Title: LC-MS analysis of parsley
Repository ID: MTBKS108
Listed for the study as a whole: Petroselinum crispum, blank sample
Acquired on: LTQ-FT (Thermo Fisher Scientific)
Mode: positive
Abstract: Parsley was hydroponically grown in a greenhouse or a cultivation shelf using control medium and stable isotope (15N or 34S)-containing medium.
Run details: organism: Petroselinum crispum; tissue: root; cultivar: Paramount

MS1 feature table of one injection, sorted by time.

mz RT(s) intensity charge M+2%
394.616 5224 2.0e4 - -
1039.804 5226 5.6e4 1 24
375.231 5226 4.1e4 - -
611.394 5226 2.5e4 - -
1057.814 5226 2.3e4 - -
402.199 5226 1.9e4 - -
581.546 5228 4.1e4 - -
552.470 5228 3.9e4 - -
649.963 5228 3.7e4 - -
690.583 5228 3.7e4 - -
816.646 5228 2.8e4 - -
480.408 5228 2.5e4 - -
736.620 5228 2.4e4 - -
502.245 5228 2.1e4 - -
863.554 5228 2.0e4 - -
441.979 5228 1.8e4 - -
381.016 5228 1.8e4 - -
519.350 5228 1.4e4 - -
259.170 5229 2.2e4 - -
418.173 5229 2.0e4 - -
555.462 5231 1.9e4 - -
502.251 5231 1.4e4 - -
397.237 5233 1.9e4 1 -
581.552 5233 1.6e4 - -
552.475 5233 1.5e4 - -
815.643 5235 5.9e4 - -
856.670 5235 3.8e4 1 -
675.392 5235 3.7e4 1 -
917.565 5235 2.2e4 - -
463.283 5235 1.7e4 - -
838.660 5235 1.5e4 - -
424.271 5237 3.0e4 1 -
657.382 5237 2.6e4 1 -
489.190 5239 9.1e4 1 3
611.230 5239 2.2e4 1 -
535.304 5239 2.0e4 1 -
447.255 5239 1.4e4 - -
923.445 5241 3.5e4 1 -
415.213 5241 3.2e4 - -
482.277 5241 2.7e4 1 -
373.202 5243 4.5e4 1 -
355.191 5243 1.8e4 1 -
401.197 5246 5.4e4 - -
341.252 5251 1.6e4 - -
523.281 5253 4.6e4 1 -
451.285 5255 1.4e4 1 -
437.231 5258 2.7e4 - -
446.168 5260 1.5e4 - -
998.458 5263 1.7e4 1 17
357.243 5265 3.4e4 1 -
401.188 5267 5.3e4 1 2
656.269 5267 4.5e4 2 -
447.168 5267 2.1e4 2 -
647.281 5267 2.0e4 2 -
419.215 5267 1.9e4 1 -
655.269 5270 5.5e4 2 -
489.261 5270 5.0e4 1 -
801.388 5270 4.2e4 1 8
647.283 5270 2.4e4 2 -
555.158 5270 2.4e4 - -
864.371 5270 2.1e4 2 -
446.168 5270 2.0e4 2 -
464.266 5270 2.0e4 1 -
272.077 5270 1.7e4 1 -
856.385 5270 1.4e4 2 -
859.391 5272 8.8e4 1 7
450.250 5272 8.3e4 1 -
875.366 5272 8.0e4 1 6
327.272 5291 7.0e4 - -
341.252 5294 1.8e4 1 -
361.214 5318 1.6e4 1 -
277.144 5320 5.4e4 1 -
497.324 5320 4.9e4 1 4
489.375 5320 3.1e4 1 3
809.627 5320 1.7e4 1 7
496.342 5322 7.7e4 1 8
535.295 5322 2.2e4 1 7
507.323 5325 6.7e4 1 -
575.317 5325 2.8e4 - -
519.321 5325 2.2e4 1 -
497.311 5325 1.9e4 1 5
515.281 5348 2.8e4 1 4
345.220 5351 3.9e4 1 -
291.123 5351 2.2e4 1 -
469.307 5351 1.6e4 1 -
282.280 5351 1.5e4 - -
411.198 5353 1.7e4 1 -
327.272 5356 7.3e4 - -
825.373 5356 1.6e4 1 9
396.275 5369 3.8e4 1 -
410.292 5369 1.5e4 1 -
417.205 5369 1.4e4 1 -
341.252 5377 1.6e4 1 -
282.280 5380 2.0e4 - -
401.197 5388 9.4e4 1 1
419.208 5388 4.2e4 1 -
354.320 5388 1.4e4 - -
395.197 5391 1.6e4 1 -
411.171 5393 1.9e4 1 5
341.251 5393 1.6e4 1 -
